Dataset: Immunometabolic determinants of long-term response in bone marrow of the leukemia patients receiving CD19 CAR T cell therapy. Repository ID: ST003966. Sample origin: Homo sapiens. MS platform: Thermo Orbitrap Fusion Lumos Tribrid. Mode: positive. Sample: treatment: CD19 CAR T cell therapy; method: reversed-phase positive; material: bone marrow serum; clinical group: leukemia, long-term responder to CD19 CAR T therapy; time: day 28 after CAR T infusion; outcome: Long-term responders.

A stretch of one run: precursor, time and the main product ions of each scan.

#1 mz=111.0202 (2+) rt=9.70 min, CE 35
42.034;0.38
58.932;0.04
75.935;0.16
79.497;0.03
85.943;0.02
88.503;1.00
91.005;0.03
93.946;0.06
97.508;0.42
100.011;0.90
102.946;0.02
115.964;0.03
116.962;0.93
117.970;0.03
134.972;0.47
157.988;0.23
178.287;0.04

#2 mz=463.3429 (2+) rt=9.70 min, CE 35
83.085;0.06
87.044;0.13
87.080;0.11
89.059;1.00
97.064;0.04
101.059;0.17
101.096;0.17
103.075;0.43
115.111;0.10
117.091;0.05
123.080;0.03
126.021;0.03
129.091;0.04
131.106;0.09
133.086;0.41
145.122;0.17
147.101;0.23
159.138;0.43
161.117;0.05
177.112;0.08
178.282;0.03
178.291;0.13
184.073;0.08
189.148;0.05
191.127;0.18
203.164;0.10
205.143;0.08
217.179;0.05
235.154;0.05
249.169;0.06
256.693;0.04
339.269;0.03
351.237;0.03
463.340;0.04
590.411;0.04
692.478;0.04

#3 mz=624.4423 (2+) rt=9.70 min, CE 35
87.044;0.16
87.080;0.07
89.059;1.00
101.059;0.15
101.096;0.10
103.075;0.37
115.111;0.12
117.091;0.08
129.091;0.07
131.106;0.10
133.085;0.75
145.122;0.19
147.101;0.23
159.137;0.49
173.153;0.07
177.112;0.33
178.287;0.62
184.073;0.17
191.127;0.23
203.164;0.13
250.186;0.07
279.207;0.07
285.715;0.07
315.409;0.07
348.409;0.08
410.920;0.06
428.761;0.06
615.928;0.14
624.441;0.31
811.553;0.06
868.582;0.08
912.601;0.08
956.630;0.08
1013.650;0.07
1014.678;0.07
1056.619;0.07

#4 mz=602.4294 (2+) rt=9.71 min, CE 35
87.044;0.13
87.080;0.07
89.059;1.00
101.059;0.18
101.096;0.13
103.075;0.33
115.111;0.12
117.091;0.07
129.091;0.06
131.070;0.06
131.106;0.11
133.085;0.65
145.122;0.19
147.101;0.27
159.137;0.53
161.117;0.06
177.112;0.26
178.283;0.12
178.293;0.18
189.148;0.05
191.127;0.17
203.163;0.15
205.143;0.08
217.179;0.05
219.159;0.05
235.154;0.07
241.172;0.04
249.169;0.09
256.692;0.05
257.194;0.05
278.705;0.05
285.714;0.07
300.719;0.05
585.422;0.06
602.428;0.27
868.579;0.07

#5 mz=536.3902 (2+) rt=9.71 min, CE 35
83.085;0.07
87.044;0.10
87.080;0.06
89.059;1.00
101.059;0.09
101.096;0.18
103.075;0.16
104.107;0.14
117.091;0.06
129.090;0.04
131.106;0.11
133.085;0.24
145.122;0.43
147.101;0.16
159.137;0.10
161.117;0.03
175.132;0.04
177.112;0.08
177.999;0.04
178.287;0.06
184.073;0.20
189.148;0.13
191.127;0.11
203.164;0.12
205.143;0.09
234.680;0.04
235.154;0.03
247.190;0.03
249.169;0.03
256.693;0.05
278.706;0.06
285.714;0.03
308.258;0.06
461.250;0.05
527.875;0.07
528.377;0.05

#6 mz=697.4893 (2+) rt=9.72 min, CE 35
101.059;0.17
101.096;0.21
103.075;0.31
117.091;0.14
129.091;0.10
131.106;0.23
133.085;1.00
134.089;0.07
145.122;0.42
147.101;0.27
159.137;0.53
161.117;0.08
175.132;0.08
177.112;0.35
178.290;0.28
189.148;0.19
191.127;0.26
203.164;0.27
205.143;0.09
221.139;0.08
227.672;0.06
235.153;0.09
242.677;0.07
249.685;0.08
256.693;0.07
271.698;0.07
278.705;0.09
285.714;0.07
300.719;0.07
307.727;0.06
688.977;0.08
689.478;0.07
697.489;0.94
912.610;0.07
970.656;0.06
1014.677;0.10

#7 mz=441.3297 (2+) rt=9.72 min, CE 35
83.085;0.08
86.096;0.05
87.044;0.13
87.080;0.10
89.059;1.00
97.064;0.04
101.059;0.14
101.096;0.16
103.075;0.40
115.075;0.04
115.112;0.08
117.091;0.06
123.080;0.06
129.091;0.04
131.107;0.11
133.086;0.32
145.122;0.21
147.101;0.25
149.600;0.07
149.610;0.12
149.620;0.11
149.630;0.06
159.138;0.48
161.117;0.06
177.112;0.07
184.073;0.10
191.128;0.14
203.164;0.16
205.144;0.10
217.180;0.05
249.170;0.04
336.150;0.06
424.336;0.04
506.362;0.12
604.430;0.04
648.453;0.04

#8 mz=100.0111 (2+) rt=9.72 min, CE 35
41.038;0.12
42.034;0.27
43.018;0.69
44.013;0.27
44.021;0.21
44.049;0.32
49.568;0.10
52.243;0.10
55.018;0.24
55.054;1.00
56.049;0.22
57.057;0.17
57.070;0.10
58.028;0.21
58.065;0.26
59.049;0.11
61.010;0.14
68.947;0.10
68.995;0.16
70.065;0.10
72.044;0.23
72.080;0.49
75.026;0.10
77.041;0.31
82.065;0.20
83.085;0.13
91.085;0.10
93.036;0.14
123.024;0.10
136.188;0.09
145.406;0.09
169.020;0.10
169.678;0.09
178.287;0.91
180.802;0.10
193.302;0.10

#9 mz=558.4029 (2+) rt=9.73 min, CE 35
83.085;0.05
87.044;0.13
87.080;0.06
89.059;1.00
90.063;0.03
101.059;0.15
101.096;0.15
103.075;0.24
115.111;0.05
117.091;0.07
129.090;0.04
131.106;0.11
133.085;0.43
145.086;0.03
145.122;0.27
147.101;0.19
159.137;0.31
175.133;0.03
177.112;0.12
178.285;0.10
178.295;0.03
189.148;0.07
191.127;0.17
203.164;0.16
205.143;0.07
235.154;0.03
249.169;0.04
249.685;0.05
256.693;0.06
263.701;0.05
278.706;0.03
307.728;0.03
549.890;0.05
558.402;0.06
692.479;0.03
736.502;0.04

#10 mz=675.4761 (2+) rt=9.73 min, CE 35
101.059;0.04
101.096;0.04
103.075;0.07
117.091;0.02
124.999;0.02
129.091;0.03
131.106;0.05
133.086;0.20
145.122;0.14
147.101;0.08
159.138;0.09
160.141;0.02
173.154;0.03
177.112;0.06
178.286;0.04
184.073;1.00
185.076;0.03
189.149;0.05
191.128;0.05
203.164;0.06
205.143;0.02
221.139;0.02
235.154;0.03
249.685;0.02
300.719;0.02

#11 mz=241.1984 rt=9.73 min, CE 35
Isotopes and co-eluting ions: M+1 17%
55.054;0.03
59.031;0.03
62.989;0.02
75.026;1.00
77.041;0.02
93.036;0.68
115.057;0.06
116.052;0.09
241.198;0.06

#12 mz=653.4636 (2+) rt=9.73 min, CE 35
89.059;1.00
101.059;0.12
101.096;0.14
103.075;0.18
117.091;0.10
129.090;0.07
131.106;0.13
133.085;0.55
145.122;0.59
147.101;0.18
149.598;0.09
149.608;0.15
149.618;0.14
149.628;0.09
149.637;0.04
159.138;0.13
161.117;0.04
175.132;0.04
177.112;0.19
189.148;0.24
191.127;0.21
203.164;0.13
205.143;0.08
221.138;0.04
235.154;0.05
242.677;0.04
249.169;0.05
249.685;0.08
256.692;0.06
271.698;0.08
278.705;0.05
353.253;0.04
644.946;0.05
653.462;0.37
896.610;0.04
984.668;0.04

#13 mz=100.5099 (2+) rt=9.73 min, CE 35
42.034;0.11
43.018;0.53
44.013;0.02
44.049;0.03
55.018;0.02
55.054;0.13
56.049;0.03
59.060;0.26
60.044;1.00
72.044;0.03
72.080;0.03
178.287;0.03

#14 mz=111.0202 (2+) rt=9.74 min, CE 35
42.034;0.40
58.932;0.06
75.935;0.18
79.498;0.03
85.943;0.03
88.503;1.00
91.006;0.04
93.946;0.05
97.009;0.02
97.508;0.39
100.011;0.88
102.946;0.03
115.964;0.03
116.962;0.98
117.969;0.03
134.972;0.53
157.988;0.25

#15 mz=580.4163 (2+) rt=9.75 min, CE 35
87.044;0.17
87.080;0.05
89.059;1.00
101.059;0.16
101.096;0.12
103.075;0.35
115.111;0.11
117.091;0.07
129.091;0.09
131.070;0.05
131.106;0.14
133.085;0.76
145.122;0.19
147.101;0.26
159.137;0.63
161.117;0.07
173.153;0.10
177.112;0.23
178.289;0.37
184.073;0.10
191.127;0.25
203.164;0.18
205.143;0.10
217.179;0.10
235.154;0.07
307.727;0.06
351.236;0.05
571.901;0.10
572.402;0.05
580.415;0.26
722.483;0.07
824.551;0.07
882.595;0.07
927.622;0.05
1028.702;0.05
1099.125;0.05

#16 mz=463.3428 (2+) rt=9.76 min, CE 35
81.070;0.04
83.085;0.06
86.096;0.05
87.044;0.10
87.080;0.10
89.059;1.00
97.064;0.11
101.059;0.22
101.096;0.13
103.075;0.44
109.101;0.04
115.075;0.04
115.111;0.15
117.091;0.07
123.080;0.09
126.021;0.05
129.091;0.05
131.106;0.06
133.086;0.47
145.122;0.07
147.101;0.23
159.138;0.30
161.132;0.05
173.153;0.14
177.112;0.09
178.289;0.27
184.073;0.18
191.127;0.17
205.143;0.09
217.179;0.11
251.898;0.06
421.755;0.05
463.340;0.05
506.361;0.05
692.480;0.06
736.504;0.05

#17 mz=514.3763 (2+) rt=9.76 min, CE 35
83.085;0.06
87.044;0.10
87.080;0.06
89.059;1.00
101.059;0.09
101.096;0.18
103.075;0.20
115.075;0.03
117.091;0.05
129.091;0.04
131.106;0.12
133.086;0.26
145.122;0.37
147.101;0.17
149.603;0.03
149.613;0.06
149.623;0.04
159.138;0.13
161.117;0.04
175.133;0.03
177.112;0.06
189.148;0.13
191.127;0.14
203.164;0.17
205.143;0.08
219.159;0.03
234.680;0.03
249.169;0.03
249.685;0.02
256.693;0.04
278.706;0.04
285.714;0.02
505.862;0.04
506.364;0.04
706.494;0.03
750.520;0.02

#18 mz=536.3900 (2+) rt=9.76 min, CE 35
83.085;0.08
87.044;0.17
87.080;0.09
89.059;1.00
101.059;0.14
101.096;0.16
103.075;0.29
104.107;0.11
115.112;0.05
117.091;0.06
129.091;0.05
131.106;0.13
133.086;0.41
145.122;0.28
147.101;0.19
153.999;0.05
159.138;0.41
161.117;0.05
177.112;0.12
177.999;0.04
184.073;0.18
189.149;0.08
191.128;0.14
203.164;0.20
205.143;0.07
219.159;0.03
235.154;0.03
249.170;0.04
256.694;0.04
285.715;0.05
308.259;0.08
461.252;0.05
527.878;0.07
528.380;0.05
692.482;0.04
736.511;0.03

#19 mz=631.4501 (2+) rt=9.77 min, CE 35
87.044;0.14
89.059;1.00
90.063;0.07
101.059;0.13
101.096;0.21
103.075;0.25
117.091;0.10
129.091;0.07
131.106;0.13
133.085;0.54
145.122;0.53
146.125;0.05
147.101;0.25
149.591;0.07
149.600;0.13
149.609;0.21
149.620;0.19
149.630;0.12
149.638;0.06
159.137;0.22
161.117;0.09
175.133;0.06
177.112;0.16
178.290;0.06
189.148;0.22
191.127;0.22
203.164;0.22
205.143;0.10
235.154;0.07
249.685;0.08
256.692;0.06
278.706;0.07
514.355;0.05
614.454;0.09
623.437;0.05
631.444;0.12

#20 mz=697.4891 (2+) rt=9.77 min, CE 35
101.059;0.26
101.096;0.15
103.075;0.41
115.111;0.11
117.090;0.09
129.090;0.10
131.106;0.18
133.085;0.99
145.122;0.26
147.101;0.31
159.137;0.57
161.117;0.09
173.153;0.09
177.112;0.38
178.282;0.10
178.292;0.36
184.073;0.14
189.148;0.08
191.127;0.20
203.164;0.22
205.142;0.10
217.180;0.09
221.138;0.07
234.678;0.06
256.693;0.07
279.179;0.07
293.195;0.08
514.459;0.10
638.456;0.07
646.439;0.06
688.976;0.12
689.480;0.06
697.488;1.00
970.646;0.07
1014.670;0.09
1058.699;0.08

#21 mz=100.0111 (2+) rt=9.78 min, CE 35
42.034;0.18
43.018;1.00
44.013;0.24
44.021;0.13
44.049;0.32
47.126;0.10
47.446;0.09
50.726;0.11
51.737;0.11
55.018;0.11
55.054;0.93
56.049;0.37
57.045;0.18
58.029;0.26
58.065;0.22
59.031;0.15
61.010;0.10
61.454;0.08
72.044;0.36
72.081;0.34
77.041;0.32
81.070;0.10
82.065;0.12
83.085;0.24
90.433;0.09
93.036;0.11
94.812;0.10
106.667;0.10
116.764;0.11
125.751;0.09
165.135;0.09
178.283;0.49
178.293;0.51

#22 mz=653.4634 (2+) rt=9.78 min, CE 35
89.059;1.00
101.059;0.16
101.096;0.21
103.075;0.34
117.091;0.08
129.091;0.07
131.106;0.20
133.085;0.71
145.122;0.35
147.101;0.28
159.137;0.50
160.141;0.05
177.112;0.22
178.283;0.13
178.293;0.20
189.148;0.10
191.127;0.19
203.164;0.29
205.143;0.10
217.180;0.05
219.158;0.04
235.154;0.05
249.168;0.06
256.693;0.10
263.701;0.05
278.706;0.06
285.714;0.09
351.237;0.05
645.452;0.06
653.462;0.37
690.462;0.05
868.584;0.06
882.597;0.05
926.631;0.05
984.667;0.07
1185.572;0.05

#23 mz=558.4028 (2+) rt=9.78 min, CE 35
87.044;0.16
87.080;0.11
89.059;1.00
101.059;0.18
101.096;0.16
103.075;0.33
115.111;0.10
117.091;0.06
129.091;0.05
131.106;0.09
133.086;0.54
145.122;0.13
147.101;0.24
159.138;0.38
161.117;0.05
173.153;0.06
177.112;0.13
178.290;0.16
189.148;0.04
191.127;0.14
203.164;0.11
205.143;0.06
217.179;0.08
235.154;0.04
249.169;0.04
256.693;0.04
263.700;0.04
285.714;0.04
292.721;0.04
549.889;0.07
550.391;0.03
558.400;0.10
678.465;0.04
780.528;0.05
824.554;0.04
926.627;0.03

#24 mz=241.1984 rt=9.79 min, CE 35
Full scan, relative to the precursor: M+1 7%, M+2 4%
55.054;0.03
57.070;0.02
59.031;0.03
62.989;0.02
75.026;1.00
77.041;0.02
93.036;0.68
115.057;0.08
116.052;0.08
200.200;0.03
241.198;0.05

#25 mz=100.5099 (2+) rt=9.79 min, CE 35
42.034;0.13
43.018;0.60
44.013;0.03
55.054;0.11
56.049;0.04
58.029;0.02
59.060;0.34
60.044;1.00
72.044;0.03
72.080;0.05
77.042;0.03
178.284;0.05
178.294;0.03

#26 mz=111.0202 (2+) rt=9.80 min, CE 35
42.034;0.41
58.932;0.05
75.935;0.18
79.497;0.03
85.943;0.03
88.503;0.94
91.005;0.03
93.946;0.05
97.508;0.39
100.011;0.92
102.946;0.02
115.964;0.03
116.962;1.00
117.970;0.02
134.972;0.57
157.988;0.25
178.285;0.03

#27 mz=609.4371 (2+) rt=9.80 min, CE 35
87.044;0.12
87.080;0.06
89.059;1.00
101.059;0.11
101.096;0.20
103.075;0.22
117.091;0.08
129.091;0.08
131.070;0.04
131.106;0.19
133.085;0.48
145.122;0.55
146.125;0.04
147.101;0.26
159.137;0.19
161.117;0.08
177.112;0.18
189.148;0.24
191.127;0.21
203.163;0.22
205.142;0.10
219.158;0.04
227.672;0.05
234.680;0.04
235.153;0.04
249.169;0.07
249.686;0.04
256.693;0.09
263.700;0.05
271.697;0.05
278.705;0.09
293.197;0.04
307.728;0.04
601.423;0.07
609.436;0.20
794.546;0.04

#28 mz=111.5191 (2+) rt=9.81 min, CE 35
42.034;0.33
58.932;0.04
75.935;0.15
79.497;0.02
85.943;0.02
88.503;1.00
89.005;0.03
93.946;0.03
97.508;0.24
100.011;0.47
100.513;0.02
111.519;0.08
116.962;0.76
134.972;0.18
157.988;0.07

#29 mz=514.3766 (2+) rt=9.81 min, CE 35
83.085;0.06
87.044;0.13
87.080;0.10
89.059;1.00
101.059;0.16
101.096;0.15
103.075;0.33
115.111;0.07
117.091;0.04
129.091;0.05
131.106;0.13
133.085;0.42
145.122;0.19
147.101;0.21
159.138;0.42
160.141;0.04
161.117;0.05
177.112;0.13
178.282;0.03
178.292;0.09
189.148;0.06
191.127;0.17
203.164;0.16
205.143;0.08
217.179;0.07
235.154;0.06
249.169;0.06
256.693;0.05
263.701;0.04
278.706;0.04
285.714;0.04
505.862;0.06
506.363;0.04
692.476;0.04
750.520;0.04
794.544;0.03

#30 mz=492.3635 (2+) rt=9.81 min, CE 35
83.085;0.08
85.065;0.04
87.044;0.11
87.080;0.09
89.059;1.00
90.063;0.04
97.064;0.05
99.044;0.04
101.059;0.14
101.096;0.21
103.075;0.24
104.107;0.05
117.091;0.06
129.091;0.04
131.106;0.13
133.086;0.24
145.122;0.35
147.101;0.20
149.602;0.05
149.612;0.08
149.622;0.06
149.632;0.03
159.137;0.23
161.117;0.05
175.133;0.03
177.112;0.06
184.073;0.06
189.148;0.10
191.127;0.12
203.164;0.21
205.143;0.08
263.700;0.04
265.201;0.03
285.714;0.03
483.850;0.03
484.350;0.05

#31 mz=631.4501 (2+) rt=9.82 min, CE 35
87.044;0.16
87.080;0.08
89.059;1.00
101.059;0.16
101.096;0.13
103.075;0.36
117.091;0.10
129.090;0.08
131.106;0.18
133.085;0.72
145.122;0.31
147.101;0.25
159.137;0.58
161.117;0.05
173.153;0.05
175.132;0.09
177.112;0.24
178.291;0.08
189.148;0.10
191.127;0.22
203.164;0.21
205.143;0.16
217.180;0.05
235.154;0.10
249.170;0.08
256.693;0.08
263.186;0.07
263.701;0.09
285.714;0.06
294.719;0.06
309.031;0.06
351.237;0.05
365.253;0.07
622.937;0.11
631.448;0.29
882.595;0.08

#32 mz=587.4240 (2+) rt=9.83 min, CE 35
87.044;0.12
87.080;0.05
89.059;1.00
101.059;0.13
101.096;0.21
103.075;0.25
117.091;0.11
129.090;0.05
131.106;0.21
133.085;0.38
135.044;0.07
145.122;0.57
147.101;0.23
159.137;0.24
161.117;0.07
173.153;0.05
175.133;0.07
177.112;0.12
178.289;0.04
189.148;0.21
191.127;0.21
203.163;0.23
205.143;0.11
207.159;0.04
227.673;0.05
234.680;0.05
235.154;0.04
249.169;0.07
249.685;0.06
256.693;0.10
271.698;0.04
278.706;0.06
387.178;0.04
570.427;0.11
578.910;0.09
579.412;0.06

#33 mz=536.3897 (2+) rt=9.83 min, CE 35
83.085;0.04
87.044;0.16
87.080;0.09
89.059;1.00
97.065;0.04
101.059;0.22
101.096;0.13
103.075;0.38
104.107;0.20
115.075;0.04
115.111;0.15
115.964;0.05
117.091;0.07
123.080;0.05
129.091;0.05
131.106;0.07
133.086;0.49
145.122;0.11
147.101;0.22
159.138;0.46
161.117;0.06
173.153;0.08
177.112;0.14
178.288;0.22
184.073;0.28
191.127;0.13
203.164;0.07
205.143;0.09
217.179;0.06
235.154;0.07
249.170;0.04
678.461;0.04
736.505;0.04
780.531;0.04
838.573;0.05
882.596;0.04

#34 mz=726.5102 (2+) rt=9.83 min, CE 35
101.059;0.14
101.096;0.18
103.075;0.25
117.091;0.10
129.091;0.08
131.070;0.05
131.106;0.18
133.085;0.70
145.122;0.41
147.101;0.22
149.599;0.08
149.609;0.14
149.619;0.12
149.629;0.08
159.137;0.37
161.117;0.07
175.133;0.06
177.112;0.28
184.073;0.10
189.148;0.17
191.127;0.23
203.164;0.26
205.143;0.07
219.159;0.05
221.138;0.07
235.154;0.09
249.169;0.06
249.685;0.07
256.692;0.06
278.705;0.11
279.180;0.05
293.196;0.05
717.997;0.06
718.499;0.06
726.510;1.00
1072.715;0.05

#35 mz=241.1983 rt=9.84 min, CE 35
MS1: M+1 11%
55.054;0.03
59.031;0.03
61.010;0.02
75.026;1.00
93.036;0.70
115.057;0.08
116.052;0.09
200.200;0.02
241.198;0.06

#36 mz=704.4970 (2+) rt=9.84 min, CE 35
101.059;0.18
101.096;0.22
103.075;0.26
117.091;0.13
129.091;0.10
131.070;0.06
131.106;0.24
133.085;0.84
145.122;0.66
147.101;0.30
159.137;0.27
161.117;0.06
177.112;0.23
178.284;0.20
178.294;0.15
184.073;0.69
185.077;0.07
189.148;0.30
191.127;0.20
203.164;0.23
205.143;0.11
234.680;0.06
235.154;0.15
242.679;0.08
249.169;0.08
249.685;0.09
256.693;0.15
271.697;0.08
278.706;0.06
300.720;0.08
329.739;0.06
393.281;0.06
695.984;0.06
696.487;0.07
704.497;1.00
940.637;0.09

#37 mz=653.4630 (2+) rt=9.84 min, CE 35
89.059;1.00
101.059;0.14
101.096;0.11
103.075;0.29
115.111;0.07
117.091;0.08
131.106;0.12
133.085;0.74
145.122;0.16
147.101;0.23
149.567;0.06
149.585;0.07
149.594;0.14
149.604;0.27
149.614;0.34
149.624;0.25
149.634;0.11
149.643;0.08
149.652;0.08
149.669;0.06
159.137;0.43
173.153;0.08
177.112;0.23
178.287;0.09
184.073;0.07
191.127;0.21
203.164;0.11
205.143;0.09
235.153;0.12
279.179;0.06
305.632;0.06
653.463;0.62
722.490;0.06
868.578;0.07
970.650;0.06
1054.168;0.06

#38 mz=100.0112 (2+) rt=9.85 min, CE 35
41.038;0.15
42.034;0.24
43.018;0.74
44.013;0.38
44.021;0.18
44.049;0.30
45.288;0.09
55.018;0.16
55.054;1.00
55.962;0.09
56.049;0.32
56.318;0.09
56.904;0.10
57.057;0.14
58.029;0.26
58.065;0.16
59.031;0.11
61.010;0.10
68.995;0.09
72.044;0.24
72.080;0.45
74.731;0.10
75.157;0.11
77.041;0.40
79.959;0.09
80.520;0.13
82.065;0.14
83.085;0.21
85.884;0.12
86.236;0.09
89.080;0.10
132.646;0.10
178.290;0.23
178.647;0.10

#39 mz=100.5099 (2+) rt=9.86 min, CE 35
42.034;0.12
43.018;0.56
55.018;0.03
55.054;0.11
56.049;0.03
58.029;0.02
59.060;0.26
60.044;1.00
72.044;0.02
72.081;0.04
178.288;0.11

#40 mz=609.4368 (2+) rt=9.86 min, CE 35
87.044;0.14
87.080;0.10
89.059;1.00
101.059;0.18
101.096;0.16
103.075;0.32
115.111;0.09
131.106;0.15
133.086;0.73
145.122;0.31
147.101;0.30
159.138;0.59
175.133;0.07
177.112;0.15
178.285;0.46
178.295;0.16
189.148;0.11
191.128;0.20
203.164;0.28
205.143;0.14
218.185;0.06
263.701;0.07
285.714;0.08
293.196;0.08
300.719;0.06
329.860;0.06
359.308;0.07
384.633;0.06
403.518;0.06
600.923;0.08
601.422;0.10
609.437;0.31
782.467;0.08
882.595;0.11
1191.316;0.07
1213.954;0.07
